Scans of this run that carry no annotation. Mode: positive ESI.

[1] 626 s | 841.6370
mz_values = [146.0704,151.1498,217.0896,232.9128,255.1686,255.2333,256.2307,283.2542,284.2714,285.2656,327.3082,559.5092,641.4643,658.1704,837.6737,838.6669,839.6828,841.6376]
intensity_values = [4,5,6,4,6,7,6,4,4,4,4,5,4,4,11,14,8,100]

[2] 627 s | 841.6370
mz_values = [150.1405,173.1538,177.0129,227.2020,235.2065,238.1620,248.0773,256.2361,407.1601,655.4805,751.3376,775.5396,800.3929,800.9921,837.6698,838.6772,839.6803,841.6353]
intensity_values = [7,6,8,9,6,7,7,9,6,6,6,6,6,8,9,38,9,100]

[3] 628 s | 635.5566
mz_values = [99.0826,168.9850,176.0641,263.2361,282.2896,296.2940,299.2119,310.3026,311.1837,324.3414,327.3358,351.2273,352.0832,379.2764,395.1686,419.2117,613.4200,635.5559]
intensity_values = [3,2,5,2,3,3,2,3,2,2,3,2,2,2,2,3,2,100]

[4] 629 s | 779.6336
mz_values = [168.0915,186.1838,226.1528,262.2463,297.2833,299.1533,309.2807,322.9847,381.2274,383.1973,409.1398,460.9599,510.8822,523.3582,535.4336,707.5507,720.6571,779.6360]
intensity_values = [5,3,3,6,3,4,4,4,3,3,4,3,4,7,4,3,6,100]

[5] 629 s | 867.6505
mz_values = [200.0992,237.1560,248.9779,256.2378,257.2421,283.2575,306.2497,309.2777,310.2877,311.2872,351.0089,425.2519,443.3086,535.2847,586.3861,829.9312,849.5795,867.6494]
intensity_values = [3,2,3,2,2,2,2,7,3,4,2,2,3,2,2,2,2,100]

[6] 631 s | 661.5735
mz_values = [133.0909,160.1183,162.0115,176.0664,177.1597,217.0500,226.9443,229.0486,246.0556,283.2563,311.2975,380.2796,423.3852,495.2554,540.3177,575.2139,623.4313,661.5706]
intensity_values = [2,2,2,2,2,2,2,2,2,3,2,3,2,2,2,2,2,100]

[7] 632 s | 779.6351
mz_values = [123.1162,134.1015,149.1328,173.1319,187.0681,191.1715,203.1813,270.2444,283.2682,300.2628,305.2497,384.2154,428.8658,430.0562,523.3708,524.3460,708.5141,779.6328]
intensity_values = [5,7,5,6,6,5,7,5,9,7,9,5,5,5,6,4,4,100]

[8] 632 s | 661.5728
mz_values = [126.9721,136.0644,162.0536,164.1424,178.1673,283.2699,284.2642,379.2696,398.2252,408.1310,408.9728,440.0078,496.2816,597.6133,659.4036,659.4592,659.5688,661.5715]
intensity_values = [1,1,1,1,2,1,2,2,1,1,1,1,1,1,1,2,2,100]

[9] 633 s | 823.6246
mz_values = [142.9371,174.1422,211.0787,229.1371,245.0264,255.2327,303.2358,309.2745,310.2850,339.9858,341.2061,365.3377,437.4267,569.3970,628.4750,690.6522,821.5791,823.6226]
intensity_values = [2,2,2,2,2,2,2,3,2,2,2,2,3,2,2,4,2,100]

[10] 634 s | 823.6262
mz_values = [142.9383,160.0626,172.0284,181.1292,212.1478,216.9207,255.2313,282.2484,283.2589,294.1246,303.0107,309.2755,310.2872,420.8775,517.3241,703.5365,811.4459,823.6251]
intensity_values = [2,2,2,1,1,1,3,2,3,2,1,3,3,1,2,2,1,100]

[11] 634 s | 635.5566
mz_values = [100.1111,161.1099,174.0474,192.9541,198.2247,261.0719,280.1146,310.3076,338.3360,355.3724,379.2800,457.2588,553.0153,593.5879,607.3568,633.4633,633.5471,635.5602]
intensity_values = [3,2,2,2,2,2,2,2,2,2,4,2,2,3,2,2,31,100]

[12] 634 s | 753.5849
mz_values = [115.9621,132.9816,142.9346,167.0540,169.0843,249.0423,256.2274,283.2500,284.2720,309.2736,311.2900,375.2023,456.9859,481.3548,615.5046,629.4291,632.5278,753.5814]
intensity_values = [1,1,3,1,1,1,1,2,2,1,1,2,1,1,1,2,1,100]

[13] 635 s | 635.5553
mz_values = [131.0862,159.0739,174.0463,220.0579,263.0936,264.2809,278.2260,283.2367,323.2642,338.3357,355.3705,372.8111,407.1935,466.9922,597.4847,632.5669,633.5416,635.5591]
intensity_values = [4,3,3,4,3,3,4,3,5,4,7,3,3,3,3,3,71,100]

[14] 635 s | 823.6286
mz_values = [106.9601,168.1069,176.0921,177.1671,184.8858,224.9494,310.2764,312.1945,379.3173,391.0471,521.2125,575.3109,673.4579,691.6642,694.4976,719.4363,754.5952,823.6227]
intensity_values = [7,6,6,7,8,9,6,6,8,8,6,6,8,7,6,8,7,100]

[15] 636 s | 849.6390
mz_values = [121.1006,169.0439,213.1118,226.9518,235.0819,250.2483,281.2441,282.2428,301.0638,306.9728,309.2831,313.2895,410.3994,457.2646,615.4665,679.3867,783.5099,849.6358]
intensity_values = [4,4,5,7,4,4,3,6,4,6,4,4,4,5,4,4,5,100]

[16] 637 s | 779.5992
mz_values = [149.1341,158.9603,167.0552,170.9647,183.0935,229.0445,261.1191,282.2557,300.1298,303.2262,304.0134,312.2990,369.2162,436.2842,476.1296,522.3660,777.6002,779.5967]
intensity_values = [2,3,2,2,2,2,2,2,2,3,2,2,2,2,2,2,2,100]

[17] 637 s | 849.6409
mz_values = [135.1171,159.0873,176.0600,185.0814,201.0994,241.1874,263.2404,273.1276,309.2853,311.3036,317.1461,326.2782,336.2584,359.1617,523.3507,647.4799,713.0123,849.6353]
intensity_values = [9,6,14,7,19,6,10,9,14,7,7,7,7,6,6,7,7,100]

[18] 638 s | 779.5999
mz_values = [160.9134,187.1521,188.0314,202.1787,233.1102,255.2258,265.1924,293.0920,311.2912,348.9729,362.2650,371.9470,439.3501,561.4459,600.1239,645.4161,647.5433,779.6004]
intensity_values = [2,2,2,2,2,2,1,1,3,2,2,2,2,2,1,1,2,100]

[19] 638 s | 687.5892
mz_values = [98.1028,121.0974,153.0380,178.0973,253.9645,264.0851,288.1382,309.2779,335.1498,430.0808,539.2819,577.5093,619.4594,629.6526,647.0233,685.4077,685.4414,687.5895]
intensity_values = [5,5,5,5,4,6,5,12,4,4,4,4,4,4,5,10,8,100]

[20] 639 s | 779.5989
mz_values = [184.0721,203.1738,259.1531,264.2594,285.1191,300.0547,309.1853,309.2770,325.1645,325.2657,342.1326,356.1649,430.9795,613.3408,732.6474,747.5356,777.5759,779.5985]
intensity_values = [5,6,7,6,5,6,6,5,6,6,6,5,8,7,5,6,7,100]

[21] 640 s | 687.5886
mz_values = [95.0840,135.1211,225.0461,239.1001,299.0639,300.0759,309.2815,310.2818,311.2871,323.1617,345.0046,355.0604,359.0257,361.0280,418.9981,483.2741,685.4496,687.5845]
intensity_values = [4,3,4,4,3,5,4,5,3,4,3,6,4,4,4,3,6,100]

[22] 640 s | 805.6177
mz_values = [176.0722,215.0897,226.9474,326.2918,329.1714,332.9670,346.2414,373.1828,397.0036,425.4057,436.2859,485.1491,519.3669,522.3536,591.3373,737.4655,746.9437,805.6142]
intensity_values = [7,7,6,5,6,7,5,5,5,8,5,5,5,5,4,6,5,100]

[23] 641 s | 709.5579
mz_values = [135.0775,226.9571,232.1175,255.2291,284.2699,309.2834,341.7209,439.2030,495.2645,495.3074,496.2761,551.3346,552.3283,607.3951,608.3939,663.4753,707.1447,709.5583]
intensity_values = [1,1,1,1,1,1,1,1,3,1,1,3,1,1,1,1,1,100]

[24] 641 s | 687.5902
mz_values = [167.0559,221.0849,225.0434,226.0458,227.0380,239.0939,240.0945,299.0628,355.0689,356.0674,357.0699,359.0288,360.0311,361.0258,419.0037,429.0827,431.0855,687.5861]
intensity_values = [22,10,31,12,22,61,10,27,16,24,10,80,37,25,9,15,10,100]

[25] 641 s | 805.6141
mz_values = [111.1169,115.9650,142.9350,190.0516,200.0982,219.9731,297.2763,311.2777,312.2937,393.2766,573.0065,637.9985,655.4260,698.5137,748.4084,803.6538,803.7115,805.6212]
intensity_values = [7,6,13,7,7,7,11,9,8,11,7,6,8,6,8,13,6,100]

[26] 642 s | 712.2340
mz_values = [97.0969,106.9614,117.0903,186.9947,191.0237,195.1030,235.0793,267.1186,297.2752,360.0358,495.2693,496.2977,577.4774,647.5471,648.5677,674.6016,709.5603,710.5715]
intensity_values = [5,5,9,5,7,6,5,6,6,6,6,6,7,8,6,6,100,56]

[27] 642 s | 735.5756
mz_values = [95.0861,142.9409,188.0527,226.9507,230.1385,286.1997,303.2423,309.2819,311.2913,345.1981,352.2164,393.2253,435.4110,477.2391,519.2918,617.5112,732.6174,735.5745]
intensity_values = [2,2,1,1,1,1,1,2,2,1,1,1,1,1,1,1,2,100]

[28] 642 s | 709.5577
mz_values = [226.9588,263.0061,320.8629,437.1790,439.1924,455.0626,495.2661,496.2808,500.9921,552.3351,574.9968,607.3970,607.4542,608.3984,663.4419,664.4585,669.9357,709.5560]
intensity_values = [7,5,4,4,4,4,24,13,6,10,4,10,5,6,14,7,5,100]

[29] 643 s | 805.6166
mz_values = [142.9380,226.9455,240.9711,267.2809,283.2607,294.9395,316.9933,396.9865,407.2687,425.2857,483.1627,505.3369,522.4361,523.3728,527.3829,545.3680,801.6235,805.6186]
intensity_values = [6,8,6,8,12,5,8,6,7,6,5,7,7,8,6,6,6,100]

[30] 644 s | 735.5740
mz_values = [107.0841,137.0932,157.0791,198.0750,246.2350,257.2283,297.2772,304.2352,323.1519,689.4918,694.0652,708.5428,731.6286,732.6390,733.4449,733.5094,733.6169,735.5754]
intensity_values = [2,2,2,2,2,2,3,2,3,2,2,2,3,2,3,2,4,100]

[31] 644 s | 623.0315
mz_values = [245.9344,270.9444,289.9370,311.9463,331.9500,351.9674,371.9686,393.9751,396.9542,413.9741,414.9796,415.9703,455.9931,475.9982,477.9874,540.0063,558.0132,623.0349]
intensity_values = [10,10,16,11,11,23,10,30,12,12,10,18,14,34,20,57,44,100]

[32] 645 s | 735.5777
mz_values = [232.0759,233.1748,247.2418,280.1056,281.1380,297.2690,302.3067,309.2696,310.2876,323.1477,324.1499,399.2251,432.1588,508.3482,520.9834,605.5826,717.4616,733.6172]
intensity_values = [62,86,57,50,53,100,56,68,67,64,55,55,69,51,55,50,53,68]

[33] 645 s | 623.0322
mz_values = [210.1056,246.9192,287.9456,331.9554,333.9550,351.9642,353.9580,393.9716,395.9654,413.9766,415.9794,455.9916,476.0011,477.9915,540.0073,541.0090,558.0159,623.0293]
intensity_values = [10,17,12,29,12,11,17,23,11,12,18,18,21,48,100,18,25,90]

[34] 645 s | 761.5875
mz_values = [101.0675,136.0208,142.9348,148.0380,163.1488,165.1282,166.1668,250.1561,259.1098,281.2370,282.2545,355.3310,367.2067,369.2268,459.0406,478.3805,507.3610,761.5878]
intensity_values = [4,4,5,4,5,3,3,3,3,3,7,3,3,4,5,3,3,100]

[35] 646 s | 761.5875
mz_values = [134.0224,142.9397,158.1028,181.0762,211.0930,225.0979,233.0755,283.2605,284.2766,303.2404,310.2781,311.1193,326.2703,477.3333,559.0585,629.4464,759.5802,761.5925]
intensity_values = [4,10,5,4,4,5,4,7,4,4,5,5,5,4,4,5,4,100]

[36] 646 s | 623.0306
mz_values = [204.9710,245.9369,269.9343,324.0952,333.9454,391.9659,393.9761,394.9486,413.9739,415.9724,435.9806,455.9856,475.9989,477.9924,540.0105,540.9994,558.0238,623.0387]
intensity_values = [11,13,14,10,11,15,22,10,18,22,11,34,15,22,100,20,37,62]

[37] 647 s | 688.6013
mz_values = [137.0572,179.0729,184.9763,228.2046,239.0999,255.2331,283.2674,284.2674,309.2774,310.2863,337.1457,374.9681,449.2064,505.9515,544.8391,685.4417,686.4552,688.5950]
intensity_values = [12,13,14,14,12,15,20,13,13,28,12,15,12,13,15,16,19,100]

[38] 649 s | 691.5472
mz_values = [133.0833,164.9052,171.0658,197.0314,216.9246,255.2432,275.0995,282.2530,312.2990,359.0675,396.4244,409.3004,523.3884,605.7701,647.3920,688.5914,689.5992,691.5491]
intensity_values = [2,2,2,2,2,2,3,2,2,2,2,3,2,2,2,18,7,100]

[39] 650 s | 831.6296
mz_values = [142.9380,158.9634,162.0512,183.9656,199.0915,209.0755,234.2225,267.1690,269.2403,283.2683,293.1832,310.2864,507.3642,744.5723,765.4888,828.6582,829.9290,831.6316]
intensity_values = [12,7,7,8,7,8,8,9,13,13,9,14,7,8,9,8,8,100]

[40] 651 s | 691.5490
mz_values = [162.0484,201.0064,252.0116,297.2724,299.2433,309.9793,317.2204,319.2135,322.9313,435.1849,439.1362,621.5159,672.5785,688.5894,689.4885,689.5358,689.5930,691.5513]
intensity_values = [5,4,4,6,4,4,5,4,4,4,4,5,5,24,4,4,12,100]

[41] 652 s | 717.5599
mz_values = [119.9975,138.0438,171.0639,173.0191,175.1037,195.0712,231.1714,253.1231,270.2859,272.2128,275.1293,283.2648,297.2817,310.1942,359.1721,656.9225,715.5801,717.5631]
intensity_values = [8,8,8,10,8,9,8,8,8,7,8,14,15,8,8,7,12,100]

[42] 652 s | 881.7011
mz_values = [118.0809,148.0654,158.9702,182.0229,283.2663,312.2978,349.2145,371.1334,404.9572,415.2095,430.9368,501.2404,551.5250,744.3822,881.7042]
intensity_values = [7,6,5,6,5,10,9,5,8,6,5,6,5,7,100]

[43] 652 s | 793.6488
mz_values = [159.1357,181.0781,225.0338,236.0343,291.1992,311.2797,312.3016,321.2719,385.2175,418.9800,484.3886,584.4635,591.4606,646.5483,647.5233,790.6039,791.3931,793.6490]
intensity_values = [9,5,7,5,5,8,5,5,6,6,7,5,5,7,7,10,5,100]

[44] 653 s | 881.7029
mz_values = [135.0025,139.0786,142.9378,199.0911,282.2622,289.1005,311.2932,312.2923,342.1736,422.9836,509.3613,627.0992,627.4115,666.4091,702.9968,733.4543,785.5474,881.7050]
intensity_values = [3,2,3,2,2,2,4,6,2,2,2,2,2,2,2,2,2,100]

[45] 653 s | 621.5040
mz_values = [176.0688,211.0958,247.9353,269.9343,270.9450,289.9427,292.9264,331.9500,393.9692,415.9714,455.9825,475.9906,476.9986,477.9909,540.0040,541.0059,558.0101,621.5008]
intensity_values = [6,7,7,5,6,7,5,6,13,8,11,18,6,36,58,9,21,100]

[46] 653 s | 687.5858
mz_values = [158.9662,203.1805,216.8986,232.0926,282.9862,299.0600,309.2824,311.2961,351.2016,360.0123,392.8836,554.3934,647.0024,667.5746,685.4274,685.5260,685.5645,687.5898]
intensity_values = [5,6,4,5,6,5,9,8,5,5,4,5,4,5,7,6,4,100]

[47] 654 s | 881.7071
mz_values = [163.9973,171.1056,176.0610,185.0585,267.2460,291.1758,311.2931,312.2927,328.2204,334.9655,453.2542,465.0118,555.0458,609.4701,627.4158,628.4442,805.0711,881.7045]
intensity_values = [1,2,1,1,1,1,4,4,1,1,1,1,1,2,1,1,1,100]

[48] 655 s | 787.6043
mz_values = [191.0367,239.0906,248.9918,283.2704,308.1586,310.2823,311.0086,311.2906,312.2966,361.2769,471.0211,584.4716,645.5076,645.5471,675.4559,720.6183,785.5920,787.6036]
intensity_values = [6,12,6,9,7,8,6,15,15,5,6,5,7,7,6,5,8,100]

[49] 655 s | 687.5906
mz_values = [101.0663,107.9637,135.0513,211.9849,233.0743,283.2745,285.0085,297.2598,298.2845,304.1529,313.0653,317.0009,373.1503,551.5068,624.5896,643.4555,685.4337,687.5881]
intensity_values = [5,10,7,8,20,6,6,7,8,7,5,6,6,6,6,10,13,100]

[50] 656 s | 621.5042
mz_values = [243.9271,269.9344,331.9572,351.9563,391.9744,393.9679,411.9830,413.9725,415.9710,416.9688,455.9788,475.9940,477.9916,518.0114,540.0065,541.0152,558.0182,621.5082]
intensity_values = [9,12,8,12,8,40,11,16,21,10,11,21,25,8,85,23,35,100]

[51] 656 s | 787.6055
mz_values = [110.0565,125.0949,167.0612,176.0770,217.0914,241.0395,283.2686,311.2993,313.1357,339.2781,394.1225,435.6564,482.0053,645.5481,646.5098,663.5391,720.6629,787.6071]
intensity_values = [6,7,6,5,5,5,11,17,5,8,6,7,5,8,5,7,7,100]

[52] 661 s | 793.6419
mz_values = [101.0693,157.1208,225.1086,239.0909,271.0999,279.1920,309.2798,311.2892,327.2258,503.2883,540.1481,553.2391,567.3859,734.9817,751.1206,790.6388,791.6390,793.6478]
intensity_values = [9,6,5,9,6,7,10,9,9,6,6,5,7,7,6,8,5,100]

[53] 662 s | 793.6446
mz_values = [117.9584,149.0971,169.0509,177.1717,197.0286,221.0859,309.2848,323.2586,323.9968,355.0838,355.9279,385.2159,421.3266,443.2614,479.0451,791.6373,792.0115,793.6490]
intensity_values = [8,6,6,7,6,9,6,7,7,6,6,6,7,6,9,8,10,100]

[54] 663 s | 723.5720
mz_values = [133.9719,142.9297,175.1500,185.0556,201.1681,202.1481,216.9415,226.9492,284.2761,326.9491,327.1918,519.2525,569.4615,671.4466,686.9999,719.5776,721.5923,723.5762]
intensity_values = [6,6,4,4,6,6,5,5,8,5,4,5,5,5,6,6,10,100]

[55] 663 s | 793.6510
mz_values = [127.0825,150.0960,176.0684,200.1032,225.0417,226.9472,229.1509,234.0578,275.1861,285.2734,293.1108,295.1122,358.1143,399.0231,478.0736,789.5306,791.6365,793.6509]
intensity_values = [5,4,5,4,7,5,6,4,5,5,5,4,4,4,4,5,10,100]

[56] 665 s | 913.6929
mz_values = [173.1464,215.1052,229.0742,231.1607,256.2345,283.2633,284.2712,339.2279,342.0538,449.0389,591.5413,618.5120,848.6511,875.0034,895.0012,903.6161,913.6964]
intensity_values = [6,4,3,4,4,17,4,4,4,4,4,4,8,5,4,4,100]

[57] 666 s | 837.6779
mz_values = [107.9671,108.0872,151.1109,157.1185,176.0668,189.0128,211.0970,215.0778,217.1995,301.1576,311.2933,322.1635,349.2588,395.2258,418.2293,642.0179,739.4920,837.6798]
intensity_values = [3,4,3,4,3,4,3,3,3,4,6,3,2,2,3,3,3,100]

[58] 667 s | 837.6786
mz_values = [144.9319,203.0695,238.9453,256.1587,263.1115,283.2725,309.2788,311.2964,312.2887,331.1998,401.2006,482.2528,603.3267,702.0482,794.0018,834.9313,835.6799,837.6794]
intensity_values = [1,1,1,1,1,1,1,2,1,1,1,1,1,1,1,1,1,100]

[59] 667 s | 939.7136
mz_values = [176.0228,183.1061,283.2636,284.2657,300.0764,309.2703,310.2803,314.9750,496.3404,683.5046,686.4611,733.0162,800.9637,935.7407,939.7128]
intensity_values = [4,3,6,8,5,4,9,3,4,4,3,3,3,6,100]

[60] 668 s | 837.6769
mz_values = [283.2605,311.2935,312.2959,835.6696,837.6791]
intensity_values = [1,3,2,1,100]

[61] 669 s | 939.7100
mz_values = [176.0683,205.0419,283.2620,284.2662,285.1274,302.1134,309.2768,310.2792,311.2961,311.3167,329.1645,367.0700,369.1861,497.2668,506.9054,709.2234,939.7080]
intensity_values = [5,5,15,4,3,4,16,5,4,4,4,4,3,4,5,3,100]

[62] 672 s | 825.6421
mz_values = [142.9459,156.0700,205.0421,224.0620,227.1972,283.2603,285.2684,299.0681,311.2862,517.2507,559.3877,611.4577,617.5146,756.5523,812.5317,821.6115,823.5643,825.6421]
intensity_values = [1,1,1,1,1,3,1,1,1,1,1,1,1,1,1,1,1,100]

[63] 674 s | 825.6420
mz_values = [283.2629,284.2632,285.2693,825.6423]
intensity_values = [4,2,1,100]

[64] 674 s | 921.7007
mz_values = [145.9970,176.0627,189.1672,193.1913,216.9955,258.9819,259.1356,283.2668,309.2795,310.2825,311.0023,350.2941,391.2177,747.9852,788.6433,853.6579,919.7555,921.7052]
intensity_values = [2,4,3,2,3,2,2,3,11,9,3,2,2,2,2,2,2,100]

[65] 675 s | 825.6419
mz_values = [283.2629,284.2665,825.6425]
intensity_values = [2,2,100]

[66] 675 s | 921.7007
mz_values = [157.1299,263.2338,309.2752,310.2834,311.3038,313.1414,344.9350,358.9843,486.3617,502.9816,573.2744,694.3101,754.9851,851.0079,851.6400,851.6859,852.6417,921.7029]
intensity_values = [2,2,13,8,1,1,1,1,2,1,1,1,1,1,1,1,2,100]

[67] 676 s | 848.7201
mz_values = [183.1337,221.9996,283.2637,284.2684,285.2747,309.2786,310.2864,311.2861,320.2339,327.2866,335.2955,356.0670,371.3189,534.2799,565.4528,846.6768,846.7135,848.7191]
intensity_values = [3,3,100,26,4,61,12,8,2,2,2,2,2,2,2,3,2,5]

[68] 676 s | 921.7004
mz_values = [137.1279,191.0700,309.2777,310.2826,311.2839,372.0168,458.0624,515.8679,590.9863,655.4796,715.4543,775.9792,851.6572,852.9576,853.0020,853.6293,855.5187,921.7001]
intensity_values = [1,2,12,4,2,1,2,1,1,2,1,2,3,2,1,1,2,100]

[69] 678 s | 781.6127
mz_values = [158.9659,158.9869,167.0559,204.0535,209.0946,226.1303,229.2043,261.1223,283.2641,285.0357,357.1754,369.2049,527.3840,584.0112,643.5296,644.5500,739.4764,781.6152]
intensity_values = [1,1,1,1,1,1,1,1,3,1,1,1,1,1,2,1,1,100]

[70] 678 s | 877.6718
mz_values = [111.1145,133.9662,139.0142,184.8911,283.2615,284.2725,309.2811,310.2781,311.2859,355.0704,468.3102,534.6248,537.3505,545.4484,733.1412,777.0083,874.6114,877.6752]
intensity_values = [1,1,1,1,4,2,7,4,2,1,1,1,1,1,1,1,1,100]

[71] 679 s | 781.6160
mz_values = [283.2593,284.2684,781.6143]
intensity_values = [1,1,100]

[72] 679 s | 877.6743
mz_values = [175.1413,283.2564,309.2784,310.2876,311.2905,874.7292,875.7375,877.6724]
intensity_values = [1,1,3,2,1,1,1,100]

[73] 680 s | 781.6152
mz_values = [283.2621,284.2677,781.6160]
intensity_values = [1,1,100]

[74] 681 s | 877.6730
mz_values = [309.2761,310.2810,311.2887,877.6729]
intensity_values = [3,3,1,100]

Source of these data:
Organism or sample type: Actinomycetes
Data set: T ISH SEVEN STRAIN MODELLING
Repository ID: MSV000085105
